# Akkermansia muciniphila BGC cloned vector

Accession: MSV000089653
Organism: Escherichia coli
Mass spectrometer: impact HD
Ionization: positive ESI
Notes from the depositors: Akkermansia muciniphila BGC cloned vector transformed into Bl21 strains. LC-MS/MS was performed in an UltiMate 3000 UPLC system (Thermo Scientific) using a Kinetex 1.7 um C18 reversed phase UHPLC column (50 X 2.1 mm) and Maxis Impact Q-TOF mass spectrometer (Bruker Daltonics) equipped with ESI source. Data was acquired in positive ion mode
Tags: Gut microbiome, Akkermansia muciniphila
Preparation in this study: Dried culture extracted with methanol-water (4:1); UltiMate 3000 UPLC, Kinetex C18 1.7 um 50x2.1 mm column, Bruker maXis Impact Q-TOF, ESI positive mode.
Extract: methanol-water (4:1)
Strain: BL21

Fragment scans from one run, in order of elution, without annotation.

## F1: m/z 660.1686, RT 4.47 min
557.1628	13
558.1632	7
572.1514	5
614.1611	7
616.1773	100
617.1798	60
618.1830	12
632.1715	7

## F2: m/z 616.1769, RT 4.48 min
498.1487	3
555.1667	3
557.1639	41
558.1662	15
559.1694	3
614.1829	7
616.1771	100

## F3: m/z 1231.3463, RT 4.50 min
498.1553	4
571.1768	22
572.1797	8
613.1758	6
615.1680	100
616.1726	48
617.1791	12
1229.3478	5
1231.3480	32

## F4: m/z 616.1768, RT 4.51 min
498.1513	3
555.1682	3
557.1631	43
558.1660	16
559.1682	3
614.1813	7
616.1770	100

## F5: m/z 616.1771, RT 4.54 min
498.1498	3
555.1684	3
557.1636	41
558.1664	16
559.1686	3
614.1807	7
616.1769	100

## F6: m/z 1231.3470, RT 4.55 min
571.1777	21
572.1837	7
613.1627	6
615.1689	100
616.1742	52
617.1793	11
1229.3538	5
1231.3446	34

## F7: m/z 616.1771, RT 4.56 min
498.1503	3
555.1689	3
557.1635	43
558.1663	16
559.1688	3
614.1802	6
616.1773	100

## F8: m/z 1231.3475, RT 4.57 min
571.1797	16
572.1823	10
613.1643	7
614.1728	4
615.1686	100
616.1733	46
617.1756	13
1229.3552	5
1231.3483	34

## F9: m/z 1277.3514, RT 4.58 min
498.1519	6
571.1784	21
572.1833	7
597.1536	5
613.1729	4
615.1707	100
616.1723	48
617.1766	11
1229.3483	5
1230.3575	4
1231.3447	36
1232.3468	42
1233.3528	19
1234.3527	5

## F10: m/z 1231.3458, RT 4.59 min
498.1499	5
571.1759	23
572.1802	7
597.1598	4
613.1661	11
614.1713	6
615.1691	100
616.1722	64
617.1772	16
1229.3534	6
1231.3398	31

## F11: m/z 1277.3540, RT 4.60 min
498.1551	4
571.1783	20
572.1786	8
613.1721	8
615.1691	100
616.1724	47
617.1776	13
1229.3458	5
1230.3519	6
1231.3478	49
1232.3511	32
1233.3486	17
1234.3601	4

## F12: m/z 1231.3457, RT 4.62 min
498.1496	5
571.1794	23
572.1802	6
613.1631	13
614.1703	6
615.1699	100
616.1750	52
617.1743	17
1229.3379	7
1231.3483	31
